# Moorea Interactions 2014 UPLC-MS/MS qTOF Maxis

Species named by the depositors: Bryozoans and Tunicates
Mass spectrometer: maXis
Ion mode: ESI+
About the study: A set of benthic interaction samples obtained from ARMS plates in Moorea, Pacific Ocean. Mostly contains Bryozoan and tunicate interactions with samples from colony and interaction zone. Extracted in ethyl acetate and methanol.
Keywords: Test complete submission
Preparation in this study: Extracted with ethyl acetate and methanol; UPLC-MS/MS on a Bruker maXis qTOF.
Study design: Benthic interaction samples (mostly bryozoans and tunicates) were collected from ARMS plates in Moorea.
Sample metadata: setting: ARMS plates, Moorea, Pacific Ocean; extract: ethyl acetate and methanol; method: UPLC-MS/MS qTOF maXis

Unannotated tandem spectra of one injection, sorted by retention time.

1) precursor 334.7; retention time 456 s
peak 54.5 / 9
peak 96.9 / 8
peak 102.9 / 9
peak 106.9 / 8
peak 108.9 / 8
peak 111.9 / 10
peak 125.3 / 8
peak 134.5 / 8
peak 136.9 / 14
peak 140.8 / 8
peak 152.9 / 10
peak 154.9 / 9
peak 164.9 / 12
peak 194.8 / 9
peak 195.8 / 9
peak 218.3 / 10
peak 223.8 / 100
peak 223.8 / 9
peak 224.8 / 9
peak 225.8 / 9
peak 268.4 / 9
peak 272.6 / 9
peak 285.6 / 9
peak 296.6 / 8
peak 303.4 / 12
peak 308.4 / 10
peak 332.7 / 9
peak 334.7 / 12

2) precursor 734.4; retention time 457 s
peak 183.8 / 100
peak 184.8 / 15
peak 248.8 / 21
peak 252.7 / 16
peak 276.7 / 27
peak 278.7 / 16
peak 292.4 / 17
peak 306.8 / 17
peak 324.8 / 18
peak 350.7 / 27
peak 358.7 / 19
peak 417.2 / 17
peak 420.6 / 30
peak 448.6 / 17
peak 453.6 / 17
peak 461.5 / 16
peak 490.5 / 17
peak 505.0 / 15
peak 540.6 / 15
peak 552.4 / 19
peak 575.6 / 30
peak 596.5 / 18
peak 611.8 / 19
peak 616.0 / 18
peak 628.4 / 28
peak 676.4 / 19
peak 678.4 / 20
peak 734.3 / 23

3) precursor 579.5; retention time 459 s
peak 103.9 / 18
peak 146.8 / 22
peak 174.8 / 23
peak 184.8 / 19
peak 218.8 / 18
peak 220.6 / 22
peak 224.8 / 19
peak 248.8 / 20
peak 256.7 / 19
peak 259.2 / 25
peak 264.2 / 22
peak 264.7 / 18
peak 268.7 / 18
peak 283.8 / 19
peak 283.9 / 20
peak 286.8 / 20
peak 320.7 / 18
peak 340.5 / 22
peak 349.7 / 22
peak 372.6 / 25
peak 373.6 / 27
peak 374.7 / 21
peak 407.6 / 21
peak 416.0 / 19
peak 464.5 / 20
peak 559.5 / 20
peak 579.5 / 100
peak 579.6 / 19

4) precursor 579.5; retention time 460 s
peak 59.2 / 20
peak 60.0 / 23
peak 61.3 / 22
peak 79.5 / 23
peak 103.9 / 21
peak 137.9 / 27
peak 174.9 / 26
peak 183.8 / 23
peak 206.8 / 20
peak 211.8 / 23
peak 221.8 / 23
peak 247.7 / 20
peak 250.7 / 27
peak 275.7 / 20
peak 276.7 / 20
peak 288.7 / 20
peak 310.5 / 20
peak 310.6 / 20
peak 324.7 / 29
peak 366.3 / 20
peak 374.7 / 20
peak 377.6 / 23
peak 405.1 / 23
peak 412.2 / 20
peak 483.2 / 22
peak 490.5 / 24
peak 502.0 / 22
peak 579.5 / 100

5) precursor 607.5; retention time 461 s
peak 98.9 / 17
peak 103.9 / 15
peak 116.9 / 18
peak 132.9 / 23
peak 178.5 / 20
peak 228.6 / 23
peak 232.7 / 15
peak 264.5 / 19
peak 275.8 / 16
peak 276.7 / 20
peak 278.7 / 21
peak 280.7 / 19
peak 292.7 / 16
peak 352.7 / 100
peak 354.7 / 16
peak 369.6 / 19
peak 375.6 / 18
peak 381.6 / 15
peak 412.2 / 18
peak 419.6 / 18
peak 452.4 / 18
peak 523.4 / 18
peak 538.3 / 18
peak 538.6 / 18
peak 554.6 / 16
peak 561.9 / 17
peak 604.5 / 15
peak 605.4 / 16

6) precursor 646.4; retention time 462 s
peak 98.8 / 25
peak 155.8 / 19
peak 168.9 / 18
peak 187.8 / 24
peak 192.8 / 27
peak 242.5 / 19
peak 248.8 / 26
peak 320.7 / 20
peak 329.2 / 25
peak 330.6 / 22
peak 332.7 / 19
peak 334.7 / 100
peak 334.7 / 27
peak 335.7 / 38
peak 336.7 / 19
peak 352.7 / 21
peak 365.6 / 30
peak 368.6 / 26
peak 373.6 / 22
peak 378.5 / 18
peak 382.8 / 22
peak 383.8 / 20
peak 390.7 / 21
peak 409.5 / 21
peak 522.7 / 21
peak 527.9 / 21
peak 594.5 / 18
peak 646.3 / 18

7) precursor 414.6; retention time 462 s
peak 91.3 / 38
peak 106.9 / 31
peak 110.2 / 33
peak 112.2 / 38
peak 117.4 / 31
peak 124.3 / 42
peak 125.9 / 37
peak 126.9 / 35
peak 134.8 / 32
peak 139.2 / 49
peak 150.3 / 38
peak 154.7 / 40
peak 195.7 / 56
peak 200.7 / 48
peak 211.9 / 42
peak 214.6 / 36
peak 256.7 / 48
peak 290.7 / 36
peak 294.7 / 100
peak 295.7 / 51
peak 300.7 / 32
peak 312.7 / 77
peak 328.7 / 34
peak 330.7 / 80
peak 366.1 / 34
peak 366.6 / 70
peak 368.6 / 35
peak 412.7 / 60

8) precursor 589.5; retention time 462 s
peak 103.9 / 57
peak 104.9 / 42
peak 183.8 / 45
peak 221.7 / 37
peak 232.7 / 35
peak 247.8 / 43
peak 260.7 / 35
peak 263.8 / 58
peak 288.5 / 42
peak 318.8 / 35
peak 334.7 / 60
peak 336.7 / 44
peak 349.7 / 36
peak 370.7 / 64
peak 393.6 / 36
peak 454.1 / 40
peak 467.0 / 44
peak 469.6 / 37
peak 477.5 / 38
peak 506.0 / 45
peak 511.5 / 40
peak 526.5 / 39
peak 527.5 / 52
peak 528.5 / 39
peak 587.4 / 37
peak 587.4 / 53
peak 587.5 / 48
peak 589.4 / 100

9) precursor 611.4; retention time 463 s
peak 75.1 / 34
peak 82.7 / 43
peak 105.3 / 42
peak 108.1 / 33
peak 146.9 / 39
peak 149.9 / 36
peak 190.8 / 39
peak 205.8 / 45
peak 218.7 / 45
peak 278.7 / 41
peak 280.7 / 39
peak 281.7 / 40
peak 281.8 / 33
peak 282.1 / 40
peak 294.7 / 34
peak 328.6 / 48
peak 330.7 / 35
peak 334.7 / 36
peak 338.7 / 45
peak 352.6 / 43
peak 352.7 / 83
peak 353.7 / 46
peak 406.6 / 35
peak 493.5 / 39
peak 552.4 / 39
peak 608.2 / 43
peak 608.4 / 36
peak 611.4 / 100

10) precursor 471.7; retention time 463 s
peak 82.5 / 8
peak 87.6 / 8
peak 117.9 / 12
peak 119.3 / 9
peak 124.9 / 8
peak 162.3 / 10
peak 164.8 / 12
peak 174.5 / 9
peak 196.7 / 7
peak 226.8 / 7
peak 230.7 / 9
peak 239.7 / 8
peak 254.8 / 10
peak 261.8 / 8
peak 282.8 / 100
peak 295.4 / 8
peak 310.7 / 9
peak 331.7 / 14
peak 337.8 / 9
peak 342.7 / 13
peak 348.7 / 9
peak 349.2 / 8
peak 358.6 / 8
peak 394.7 / 8
peak 428.2 / 8
peak 468.5 / 21
peak 469.6 / 10
peak 471.6 / 8

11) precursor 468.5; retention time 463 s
peak 92.9 / 27
peak 94.9 / 26
peak 135.8 / 28
peak 150.9 / 28
peak 164.8 / 29
peak 183.8 / 35
peak 191.8 / 27
peak 210.7 / 26
peak 212.7 / 46
peak 212.7 / 28
peak 262.7 / 28
peak 277.5 / 32
peak 282.8 / 100
peak 294.7 / 28
peak 296.7 / 26
peak 304.6 / 28
peak 330.7 / 43
peak 342.7 / 52
peak 352.1 / 28
peak 352.8 / 32
peak 353.5 / 30
peak 353.7 / 27
peak 380.4 / 44
peak 395.6 / 29
peak 406.1 / 27
peak 415.5 / 28
peak 465.5 / 27
peak 468.5 / 93

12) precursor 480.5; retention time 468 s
peak 109.6 / 28
peak 134.8 / 20
peak 140.7 / 19
peak 144.9 / 18
peak 199.9 / 20
peak 202.8 / 17
peak 207.8 / 21
peak 208.7 / 20
peak 213.7 / 20
peak 235.7 / 20
peak 237.2 / 24
peak 249.7 / 19
peak 258.7 / 20
peak 264.7 / 24
peak 293.7 / 20
peak 354.7 / 43
peak 372.5 / 17
peak 406.2 / 19
peak 420.6 / 17
peak 432.4 / 22
peak 437.7 / 21
peak 446.1 / 21
peak 457.3 / 17
peak 459.5 / 22
peak 476.6 / 21
peak 478.6 / 22
peak 478.6 / 17
peak 480.5 / 100

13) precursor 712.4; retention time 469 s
peak 55.7 / 20
peak 139.8 / 43
peak 163.7 / 19
peak 178.9 / 19
peak 240.0 / 25
peak 273.8 / 19
peak 282.4 / 19
peak 343.4 / 21
peak 374.6 / 19
peak 377.7 / 20
peak 378.7 / 24
peak 429.6 / 37
peak 429.6 / 21
peak 432.5 / 19
peak 434.6 / 23
peak 474.6 / 19
peak 550.9 / 21
peak 554.5 / 20
peak 555.6 / 37
peak 556.6 / 25
peak 557.6 / 94
peak 558.6 / 28
peak 559.6 / 23
peak 573.6 / 100
peak 574.6 / 51
peak 621.4 / 19
peak 642.6 / 19
peak 643.7 / 20

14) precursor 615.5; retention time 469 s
peak 57.4 / 10
peak 112.0 / 10
peak 152.8 / 9
peak 164.8 / 11
peak 202.8 / 9
peak 220.8 / 10
peak 226.6 / 9
peak 266.7 / 10
peak 304.7 / 10
peak 328.7 / 11
peak 332.7 / 9
peak 332.7 / 21
peak 334.2 / 12
peak 334.3 / 10
peak 334.7 / 100
peak 335.6 / 11
peak 335.7 / 27
peak 336.7 / 9
peak 336.8 / 11
peak 354.2 / 10
peak 360.7 / 11
peak 372.6 / 11
peak 458.6 / 10
peak 466.0 / 11
peak 472.0 / 10
peak 553.3 / 11
peak 596.3 / 10
peak 612.4 / 11

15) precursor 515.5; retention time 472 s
peak 74.4 / 58
peak 137.8 / 51
peak 148.9 / 56
peak 165.8 / 55
peak 177.7 / 62
peak 181.8 / 56
peak 195.7 / 62
peak 202.7 / 49
peak 210.8 / 60
peak 213.7 / 70
peak 237.6 / 45
peak 247.7 / 100
peak 280.6 / 60
peak 282.8 / 44
peak 297.7 / 45
peak 334.7 / 71
peak 357.7 / 53
peak 366.3 / 45
peak 366.7 / 45
peak 369.6 / 65
peak 403.6 / 53
peak 415.5 / 46
peak 438.2 / 45
peak 455.6 / 60
peak 455.6 / 47
peak 471.3 / 47
peak 515.5 / 75
peak 515.6 / 45

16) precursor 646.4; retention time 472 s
peak 113.9 / 27
peak 134.7 / 30
peak 136.9 / 29
peak 174.3 / 31
peak 245.8 / 38
peak 247.8 / 26
peak 250.8 / 26
peak 259.5 / 35
peak 273.8 / 30
peak 278.7 / 30
peak 332.7 / 26
peak 334.7 / 100
peak 335.7 / 47
peak 336.6 / 30
peak 348.6 / 30
peak 364.5 / 27
peak 375.6 / 30
peak 388.7 / 30
peak 399.7 / 28
peak 410.0 / 26
peak 428.5 / 27
peak 437.5 / 36
peak 490.0 / 28
peak 501.7 / 36
peak 520.2 / 27
peak 526.5 / 30
peak 643.4 / 34
peak 644.3 / 27

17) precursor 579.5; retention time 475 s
peak 79.5 / 25
peak 121.9 / 26
peak 122.9 / 34
peak 130.2 / 42
peak 196.9 / 25
peak 206.7 / 32
peak 226.6 / 29
peak 243.5 / 29
peak 265.7 / 36
peak 266.7 / 28
peak 269.8 / 37
peak 276.7 / 28
peak 279.7 / 25
peak 283.7 / 28
peak 301.2 / 24
peak 324.7 / 30
peak 362.7 / 29
peak 363.6 / 27
peak 386.6 / 32
peak 412.5 / 30
peak 413.5 / 26
peak 417.6 / 29
peak 434.2 / 31
peak 476.5 / 31
peak 480.5 / 31
peak 575.9 / 30
peak 576.5 / 26
peak 579.5 / 100

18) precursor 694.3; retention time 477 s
peak 59.3 / 15
peak 139.8 / 12
peak 161.8 / 16
peak 202.8 / 10
peak 226.6 / 11
peak 277.6 / 13
peak 283.6 / 14
peak 288.5 / 15
peak 309.8 / 12
peak 347.7 / 10
peak 394.6 / 10
peak 409.6 / 12
peak 421.5 / 10
peak 501.7 / 10
peak 532.6 / 13
peak 537.6 / 10
peak 538.6 / 14
peak 541.6 / 12
peak 543.6 / 10
peak 546.8 / 10
peak 555.6 / 33
peak 556.6 / 10
peak 556.6 / 15
peak 565.4 / 10
peak 639.5 / 22
peak 666.5 / 11
peak 692.2 / 13
peak 694.3 / 100

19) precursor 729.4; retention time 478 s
peak 68.6 / 16
peak 124.8 / 20
peak 136.9 / 26
peak 152.8 / 17
peak 156.9 / 17
peak 183.8 / 100
peak 184.8 / 16
peak 288.8 / 17
peak 290.8 / 19
peak 324.8 / 16
peak 332.7 / 18
peak 335.7 / 16
peak 338.7 / 25
peak 354.7 / 18
peak 365.5 / 18
peak 366.7 / 17
peak 374.7 / 17
peak 375.6 / 22
peak 391.7 / 16
peak 401.5 / 18
peak 417.6 / 16
peak 420.5 / 17
peak 420.6 / 39
peak 490.4 / 18
peak 528.0 / 17
peak 588.6 / 30
peak 612.3 / 16
peak 665.7 / 18

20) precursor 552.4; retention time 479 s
peak 68.5 / 12
peak 103.9 / 11
peak 158.7 / 11
peak 162.8 / 8
peak 183.8 / 8
peak 192.6 / 8
peak 220.8 / 10
peak 249.7 / 10
peak 254.7 / 9
peak 270.7 / 10
peak 275.7 / 12
peak 282.2 / 9
peak 357.2 / 9
peak 368.8 / 11
peak 377.7 / 9
peak 378.7 / 9
peak 380.7 / 9
peak 418.5 / 9
peak 418.5 / 16
peak 421.5 / 10
peak 457.1 / 9
peak 508.4 / 10
peak 514.4 / 9
peak 548.5 / 9
peak 549.5 / 10
peak 549.5 / 9
peak 550.5 / 12
peak 552.4 / 100

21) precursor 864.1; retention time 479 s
peak 62.0 / 8
peak 93.1 / 8
peak 202.8 / 7
peak 204.8 / 6
peak 226.6 / 6
peak 240.7 / 8
peak 258.8 / 7
peak 346.9 / 7
peak 440.6 / 7
peak 462.6 / 7
peak 471.5 / 9
peak 477.5 / 9
peak 526.3 / 8
peak 552.4 / 100
peak 553.4 / 29
peak 554.4 / 13
peak 559.4 / 8
peak 585.7 / 8
peak 602.9 / 10
peak 603.6 / 14
peak 604.7 / 7
peak 680.4 / 8
peak 704.7 / 7
peak 719.6 / 8
peak 764.2 / 8
peak 815.2 / 7
peak 828.3 / 7
peak 845.3 / 9

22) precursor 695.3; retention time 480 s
peak 120.8 / 47
peak 176.9 / 49
peak 184.5 / 38
peak 220.6 / 38
peak 226.6 / 46
peak 306.7 / 35
peak 364.6 / 36
peak 376.7 / 41
peak 377.7 / 38
peak 378.7 / 44
peak 380.6 / 35
peak 396.1 / 45
peak 400.6 / 42
peak 479.0 / 37
peak 502.5 / 37
peak 504.0 / 40
peak 541.6 / 55
peak 543.6 / 39
peak 555.6 / 84
peak 565.4 / 46
peak 590.3 / 38
peak 636.3 / 43
peak 640.4 / 44
peak 641.4 / 61
peak 658.2 / 100
peak 690.4 / 41
peak 692.3 / 42
peak 695.3 / 76

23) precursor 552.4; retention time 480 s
peak 84.4 / 16
peak 119.5 / 19
peak 122.8 / 18
peak 124.8 / 18
peak 124.9 / 18
peak 166.8 / 21
peak 191.8 / 16
peak 194.8 / 15
peak 236.8 / 19
peak 285.8 / 17
peak 290.7 / 16
peak 296.6 / 16
peak 334.7 / 16
peak 334.7 / 16
peak 349.6 / 17
peak 367.6 / 16
peak 378.6 / 16
peak 412.3 / 18
peak 420.6 / 18
peak 430.2 / 17
peak 457.4 / 21
peak 488.5 / 23
peak 508.5 / 20
peak 516.5 / 16
peak 520.5 / 17
peak 548.5 / 17
peak 552.4 / 100
peak 552.5 / 17

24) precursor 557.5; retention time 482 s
peak 88.3 / 4
peak 91.0 / 3
peak 92.8 / 3
peak 99.4 / 3
peak 113.0 / 3
peak 137.2 / 4
peak 188.9 / 3
peak 193.6 / 4
peak 206.6 / 3
peak 255.9 / 100
peak 256.9 / 22
peak 278.4 / 3
peak 290.7 / 3
peak 300.4 / 4
peak 377.1 / 3
peak 540.6 / 3
peak 557.5 / 86

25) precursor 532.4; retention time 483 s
peak 45.0 / 27
peak 133.8 / 24
peak 176.8 / 24
peak 184.8 / 23
peak 187.8 / 23
peak 220.3 / 29
peak 241.5 / 24
peak 250.8 / 30
peak 255.9 / 29
peak 289.5 / 26
peak 355.5 / 23
peak 363.6 / 24
peak 401.6 / 24
peak 418.6 / 23
peak 430.6 / 29
peak 464.0 / 24
peak 513.4 / 24
peak 514.4 / 89
peak 515.1 / 24
peak 515.4 / 95
peak 516.4 / 25
peak 517.4 / 30
peak 528.6 / 24
peak 530.5 / 42
peak 530.5 / 36
peak 532.3 / 26
peak 532.4 / 100
peak 532.5 / 23

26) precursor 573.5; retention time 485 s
peak 68.0 / 27
peak 116.9 / 28
peak 118.9 / 35
peak 184.8 / 26
peak 223.0 / 28
peak 226.6 / 25
peak 237.7 / 27
peak 241.9 / 23
peak 242.9 / 27
peak 255.8 / 33
peak 263.8 / 26
peak 263.8 / 30
peak 288.2 / 35
peak 306.7 / 23
peak 368.6 / 22
peak 373.7 / 23
peak 410.2 / 23
peak 443.6 / 26
peak 458.6 / 23
peak 465.6 / 24
peak 474.6 / 24
peak 515.5 / 31
peak 518.5 / 28
peak 546.5 / 27
peak 569.5 / 27
peak 570.5 / 27
peak 571.4 / 35
peak 573.5 / 100

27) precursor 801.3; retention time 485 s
peak 71.6 / 36
peak 91.3 / 30
peak 124.8 / 32
peak 177.9 / 33
peak 183.8 / 100
peak 185.8 / 47
peak 200.7 / 36
peak 213.9 / 26
peak 246.9 / 27
peak 307.8 / 28
peak 337.8 / 54
peak 364.7 / 37
peak 366.7 / 79
peak 367.7 / 72
peak 377.7 / 28
peak 391.7 / 28
peak 404.6 / 28
peak 404.7 / 35
peak 424.5 / 34
peak 434.6 / 32
peak 466.5 / 29
peak 486.5 / 39
peak 490.6 / 32
peak 528.4 / 44
peak 579.8 / 28
peak 598.5 / 29
peak 636.3 / 29
peak 658.2 / 34

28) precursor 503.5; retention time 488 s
peak 102.1 / 22
peak 108.9 / 20
peak 123.3 / 21
peak 132.9 / 24
peak 189.8 / 27
peak 218.8 / 21
peak 227.9 / 40
peak 233.7 / 31
peak 253.7 / 29
peak 261.7 / 24
peak 273.7 / 24
peak 304.7 / 21
peak 330.6 / 21
peak 331.7 / 35
peak 332.6 / 22
peak 337.5 / 21
peak 356.9 / 21
peak 372.2 / 21
peak 372.7 / 21
peak 374.6 / 39
peak 391.6 / 37
peak 393.6 / 28
peak 439.5 / 21
peak 443.6 / 40
peak 445.6 / 31
peak 500.5 / 23
peak 500.6 / 22
peak 503.5 / 100

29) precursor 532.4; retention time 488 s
peak 63.3 / 10
peak 118.9 / 9
peak 122.9 / 9
peak 158.7 / 9
peak 177.8 / 9
peak 229.8 / 8
peak 233.7 / 9
peak 272.7 / 11
peak 300.8 / 9
peak 332.8 / 9
peak 335.8 / 8
peak 340.7 / 9
peak 373.7 / 9
peak 414.3 / 11
peak 415.1 / 11
peak 454.0 / 8
peak 480.5 / 11
peak 488.5 / 12
peak 504.4 / 15
peak 514.4 / 73
peak 515.4 / 20
peak 515.8 / 9
peak 516.4 / 9
peak 529.3 / 9
peak 530.4 / 11
peak 530.5 / 11
peak 530.5 / 9
peak 532.4 / 100

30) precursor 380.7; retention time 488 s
peak 66.7 / 35
peak 124.9 / 35
peak 130.8 / 46
peak 136.7 / 50
peak 138.5 / 41
peak 158.9 / 40
peak 176.8 / 44
peak 178.5 / 38
peak 179.4 / 42
peak 186.8 / 46
peak 188.7 / 59
peak 192.7 / 34
peak 195.7 / 38
peak 222.7 / 35
peak 222.8 / 42
peak 237.7 / 40
peak 250.8 / 55
peak 263.6 / 53
peak 274.6 / 42
peak 294.7 / 59
peak 306.2 / 53
peak 312.7 / 41
peak 316.7 / 38
peak 318.4 / 34
peak 330.7 / 100
peak 331.7 / 36
peak 360.4 / 40
peak 377.6 / 57

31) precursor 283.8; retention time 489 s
peak 53.1 / 23
peak 87.9 / 23
peak 90.9 / 19
peak 94.9 / 20
peak 100.4 / 28
peak 101.9 / 22
peak 115.9 / 20
peak 116.8 / 23
peak 117.8 / 11
peak 124.9 / 25
peak 126.9 / 23
peak 127.8 / 24
peak 134.8 / 22
peak 153.8 / 15
peak 162.9 / 12
peak 163.9 / 26
peak 171.9 / 16
peak 185.9 / 17
peak 198.7 / 22
peak 223.5 / 23
peak 227.9 / 17
peak 232.6 / 22
peak 241.9 / 22
peak 250.7 / 18
peak 254.6 / 15
peak 258.7 / 22
peak 283.8 / 100
peak 283.9 / 33

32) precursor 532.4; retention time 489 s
peak 112.8 / 15
peak 168.8 / 16
peak 186.9 / 16
peak 203.7 / 20
peak 203.9 / 15
peak 250.7 / 20
peak 252.8 / 21
peak 255.4 / 17
peak 288.7 / 16
peak 302.4 / 17
peak 318.7 / 16
peak 327.6 / 15
peak 363.7 / 20
peak 367.2 / 16
peak 418.2 / 16
peak 432.7 / 22
peak 478.5 / 17
peak 512.5 / 16
peak 513.5 / 17
peak 514.4 / 100
peak 515.4 / 16
peak 515.5 / 16
peak 523.8 / 18
peak 528.6 / 18
peak 528.7 / 16
peak 530.4 / 17
peak 530.5 / 24
peak 532.4 / 98

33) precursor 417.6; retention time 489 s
peak 46.6 / 44
peak 74.2 / 41
peak 109.9 / 34
peak 128.9 / 43
peak 135.4 / 49
peak 141.0 / 48
peak 142.9 / 35
peak 180.7 / 48
peak 195.7 / 39
peak 213.7 / 49
peak 274.7 / 37
peak 275.7 / 41
peak 276.4 / 38
peak 276.7 / 36
peak 303.7 / 100
peak 305.7 / 36
peak 312.3 / 38
peak 313.7 / 38
peak 322.3 / 38
peak 324.4 / 55
peak 329.8 / 38
peak 331.7 / 43
peak 366.6 / 71
peak 368.6 / 77
peak 372.6 / 38
peak 386.6 / 38
peak 388.5 / 47
peak 417.6 / 43

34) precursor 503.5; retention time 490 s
peak 60.6 / 34
peak 100.8 / 36
peak 143.2 / 38
peak 144.9 / 37
peak 163.8 / 41
peak 195.7 / 35
peak 195.7 / 41
peak 199.9 / 45
peak 220.6 / 36
peak 227.9 / 38
peak 235.7 / 46
peak 244.2 / 42
peak 246.8 / 43
peak 251.7 / 43
peak 282.8 / 38
peak 293.8 / 36
peak 302.7 / 45
peak 348.7 / 35
peak 370.6 / 52
peak 378.5 / 41
peak 385.6 / 35
peak 391.6 / 39
peak 404.6 / 39
peak 442.6 / 35
peak 499.5 / 38
peak 500.6 / 100
peak 501.6 / 43
peak 503.5 / 87

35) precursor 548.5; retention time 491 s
peak 115.8 / 28
peak 170.9 / 29
peak 185.9 / 35
peak 188.8 / 40
peak 210.7 / 31
peak 234.8 / 31
peak 238.7 / 35
peak 242.5 / 31
peak 243.8 / 43
peak 262.7 / 29
peak 275.7 / 30
peak 276.7 / 33
peak 293.8 / 37
peak 310.8 / 30
peak 331.7 / 28
peak 335.6 / 30
peak 376.6 / 29
peak 382.6 / 34
peak 402.5 / 29
peak 418.5 / 28
peak 488.5 / 29
peak 530.4 / 28
peak 544.4 / 31
peak 546.4 / 42
peak 546.5 / 55
peak 548.3 / 28
peak 548.4 / 35
peak 548.5 / 100

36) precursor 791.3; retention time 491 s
peak 48.3 / 9
peak 88.8 / 9
peak 96.1 / 10
peak 146.7 / 11
peak 158.7 / 9
peak 167.8 / 9
peak 178.9 / 10
peak 183.8 / 100
peak 184.8 / 10
peak 205.7 / 9
peak 210.8 / 9
peak 210.8 / 11
peak 226.7 / 10
peak 249.8 / 10
peak 265.7 / 10
peak 303.7 / 9
peak 306.8 / 10
peak 311.3 / 9
peak 335.6 / 9
peak 372.6 / 12
peak 391.7 / 18
peak 404.6 / 9
peak 429.6 / 24
peak 430.2 / 9
peak 430.5 / 9
peak 430.6 / 9
peak 432.5 / 9
peak 791.3 / 14

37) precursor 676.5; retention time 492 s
peak 122.9 / 21
peak 143.8 / 25
peak 149.9 / 23
peak 155.8 / 29
peak 204.6 / 24
peak 210.7 / 22
peak 216.7 / 25
peak 264.9 / 25
peak 290.7 / 22
peak 311.3 / 26
peak 318.7 / 26
peak 319.6 / 22
peak 320.6 / 24
peak 348.7 / 26
peak 349.1 / 24
peak 367.7 / 23
peak 448.6 / 23
peak 501.7 / 30
peak 503.7 / 21
peak 519.7 / 41
peak 521.7 / 100
peak 522.7 / 79
peak 531.5 / 28
peak 531.6 / 23
peak 536.7 / 22
peak 629.4 / 21
peak 673.4 / 34
peak 674.5 / 22

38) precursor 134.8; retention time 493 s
peak 89.8 / 38
peak 105.9 / 43
peak 119.9 / 100
peak 120.9 / 39

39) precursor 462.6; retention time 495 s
peak 106.9 / 26
peak 112.9 / 23
peak 160.2 / 33
peak 162.8 / 27
peak 166.3 / 26
peak 208.7 / 26
peak 219.8 / 26
peak 223.0 / 25
peak 294.7 / 22
peak 300.7 / 26
peak 306.8 / 30
peak 313.7 / 29
peak 332.6 / 23
peak 340.7 / 22
peak 349.5 / 23
peak 350.6 / 54
peak 350.7 / 27
peak 351.6 / 29
peak 376.7 / 25
peak 386.6 / 23
peak 400.7 / 26
peak 400.7 / 27
peak 438.7 / 34
peak 460.6 / 36
peak 460.6 / 49
peak 462.6 / 100
peak 462.6 / 27
peak 462.7 / 41

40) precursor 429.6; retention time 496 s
peak 92.9 / 15
peak 97.9 / 14
peak 105.9 / 12
peak 106.3 / 18
peak 106.9 / 16
peak 138.8 / 16
peak 164.3 / 17
peak 190.8 / 15
peak 192.8 / 19
peak 212.6 / 16
peak 215.7 / 14
peak 228.8 / 12
peak 232.8 / 15
peak 260.7 / 12
peak 266.5 / 20
peak 296.3 / 17
peak 301.7 / 18
peak 312.7 / 14
peak 312.7 / 14
peak 316.7 / 15
peak 317.7 / 65
peak 318.7 / 15
peak 330.6 / 12
peak 346.7 / 27
peak 372.6 / 12
peak 411.6 / 17
peak 426.6 / 15
peak 429.6 / 100

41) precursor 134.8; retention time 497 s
peak 105.9 / 39
peak 119.9 / 60
peak 120.9 / 100

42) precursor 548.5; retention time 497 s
peak 103.9 / 30
peak 161.2 / 30
peak 162.8 / 35
peak 188.8 / 32
peak 204.8 / 31
peak 215.8 / 29
peak 224.7 / 30
peak 225.9 / 34
peak 226.9 / 39
peak 248.7 / 34
peak 278.7 / 32
peak 288.7 / 29
peak 301.6 / 35
peak 312.7 / 30
peak 368.7 / 32
peak 377.6 / 42
peak 377.6 / 35
peak 381.2 / 33
peak 458.6 / 30
peak 475.5 / 32
peak 488.5 / 95
peak 502.4 / 52
peak 503.4 / 32
peak 504.4 / 43
peak 520.4 / 97
peak 545.5 / 32
peak 548.4 / 100
peak 548.5 / 100

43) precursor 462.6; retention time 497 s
peak 87.2 / 41
peak 149.9 / 57
peak 173.9 / 41
peak 185.8 / 59
peak 190.8 / 42
peak 204.8 / 58
peak 234.8 / 50
peak 249.7 / 41
peak 250.7 / 52
peak 257.5 / 49
peak 262.7 / 41
peak 294.7 / 71
peak 295.7 / 52
peak 295.7 / 57
peak 302.7 / 47
peak 308.7 / 44
peak 324.3 / 57
peak 332.6 / 50
peak 344.7 / 44
peak 350.6 / 50
peak 400.6 / 42
peak 408.1 / 47
peak 439.5 / 63
peak 442.5 / 61
peak 442.6 / 46
peak 445.6 / 43
peak 460.6 / 44
peak 462.6 / 100

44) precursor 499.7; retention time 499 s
peak 80.3 / 17
peak 97.1 / 15
peak 100.9 / 15
peak 103.2 / 16
peak 112.5 / 15
peak 124.9 / 19
peak 158.2 / 17
peak 158.7 / 25
peak 166.9 / 17
peak 194.7 / 15
peak 254.8 / 15
peak 261.6 / 17
peak 261.8 / 19
peak 279.8 / 17
peak 282.8 / 17
peak 282.8 / 100
peak 283.8 / 19
peak 288.9 / 21
peak 289.7 / 16
peak 310.8 / 96
peak 311.8 / 52
peak 318.7 / 18
peak 359.7 / 15
peak 433.5 / 16
peak 445.6 / 17
peak 497.6 / 17
peak 499.6 / 21
peak 499.7 / 23

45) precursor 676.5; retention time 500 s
peak 48.5 / 25
peak 103.5 / 33
peak 116.9 / 26
peak 124.9 / 23
peak 174.9 / 25
peak 178.8 / 26
peak 187.9 / 27
peak 216.6 / 23
peak 260.8 / 25
peak 268.2 / 26
peak 292.4 / 26
peak 292.8 / 27
peak 313.7 / 26
peak 327.7 / 25
peak 390.7 / 26
peak 453.7 / 34
peak 501.7 / 39
peak 502.7 / 25
peak 515.7 / 35
peak 519.7 / 41
peak 520.3 / 25
peak 520.7 / 39
peak 521.7 / 91
peak 522.7 / 100
peak 559.6 / 24
peak 594.2 / 23
peak 659.5 / 24
peak 676.3 / 31

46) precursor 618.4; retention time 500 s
peak 60.7 / 25
peak 126.9 / 24
peak 150.2 / 25
peak 153.8 / 24
peak 175.8 / 27
peak 183.8 / 31
peak 184.8 / 27
peak 232.7 / 25
peak 238.9 / 39
peak 249.8 / 29
peak 262.7 / 50
peak 284.9 / 35
peak 333.6 / 29
peak 374.7 / 25
peak 399.5 / 25
peak 433.2 / 25
peak 458.6 / 29
peak 466.5 / 100
peak 467.6 / 44
peak 476.5 / 26
peak 481.5 / 33
peak 482.5 / 31
peak 502.6 / 27
peak 533.0 / 31
peak 583.9 / 35
peak 613.6 / 26
peak 616.4 / 26
peak 618.4 / 73

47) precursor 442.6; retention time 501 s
peak 99.9 / 38
peak 109.9 / 28
peak 146.9 / 24
peak 163.3 / 31
peak 176.7 / 26
peak 176.8 / 37
peak 178.5 / 27
peak 208.8 / 27
peak 231.8 / 26
peak 244.5 / 23
peak 255.9 / 42
peak 289.2 / 27
peak 300.4 / 26
peak 300.6 / 28
peak 322.7 / 57
peak 323.7 / 24
peak 327.3 / 30
peak 330.7 / 23
peak 334.7 / 29
peak 340.7 / 100
peak 358.7 / 71
peak 359.7 / 24
peak 368.4 / 26
peak 370.6 / 26
peak 387.7 / 26
peak 414.4 / 26
peak 439.6 / 31
peak 442.6 / 30

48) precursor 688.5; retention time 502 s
peak 54.1 / 37
peak 80.7 / 39
peak 139.8 / 48
peak 162.9 / 41
peak 203.7 / 37
peak 264.9 / 38
peak 295.7 / 38
peak 324.7 / 57
peak 331.8 / 38
peak 337.2 / 50
peak 374.7 / 35
peak 391.2 / 43
peak 437.3 / 42
peak 473.9 / 37
peak 498.5 / 31
peak 506.7 / 39
peak 515.7 / 65
peak 529.6 / 34
peak 530.6 / 33
peak 533.7 / 100
peak 542.6 / 36
peak 546.6 / 33
peak 547.7 / 83
peak 548.7 / 48
peak 587.5 / 36
peak 599.0 / 35
peak 628.4 / 57
peak 688.3 / 73

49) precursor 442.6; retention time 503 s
peak 99.8 / 36
peak 100.8 / 33
peak 110.9 / 29
peak 122.8 / 29
peak 136.8 / 27
peak 195.7 / 27
peak 227.9 / 71
peak 230.8 / 29
peak 235.3 / 35
peak 235.7 / 33
peak 239.7 / 39
peak 251.7 / 44
peak 253.4 / 30
peak 255.5 / 33
peak 255.9 / 31
peak 266.8 / 28
peak 276.7 / 31
peak 322.7 / 100
peak 323.7 / 33
peak 340.7 / 57
peak 341.7 / 33
peak 358.7 / 39
peak 360.7 / 41
peak 380.6 / 32
peak 401.5 / 31
peak 434.6 / 28
peak 438.6 / 29
peak 440.6 / 98

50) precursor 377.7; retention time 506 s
peak 59.7 / 22
peak 86.6 / 22
peak 111.9 / 72
peak 130.8 / 21
peak 132.9 / 29
peak 136.9 / 22
peak 158.9 / 30
peak 176.8 / 28
peak 182.0 / 26
peak 204.9 / 23
peak 225.8 / 34
peak 233.7 / 23
peak 237.7 / 26
peak 244.8 / 100
peak 245.3 / 35
peak 245.4 / 24
peak 246.8 / 31
peak 246.8 / 24
peak 266.8 / 58
peak 332.7 / 25
peak 340.7 / 49
peak 340.8 / 72
peak 348.7 / 28
peak 358.7 / 36
peak 362.7 / 23
peak 374.7 / 36
peak 375.7 / 27
peak 377.7 / 25

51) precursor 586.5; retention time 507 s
peak 79.2 / 23
peak 104.5 / 22
peak 158.7 / 65
peak 172.9 / 27
peak 204.8 / 26
peak 226.6 / 44
peak 227.4 / 24
peak 243.6 / 22
peak 248.7 / 24
peak 249.7 / 28
peak 257.9 / 28
peak 264.8 / 22
peak 266.7 / 25
peak 283.8 / 98
peak 305.4 / 22
peak 353.6 / 24
peak 366.6 / 22
peak 462.4 / 24
peak 476.0 / 29
peak 494.5 / 23
peak 525.5 / 23
peak 579.9 / 23
peak 582.4 / 22
peak 583.3 / 23
peak 584.5 / 35
peak 586.4 / 22
peak 586.5 / 33
peak 586.5 / 100
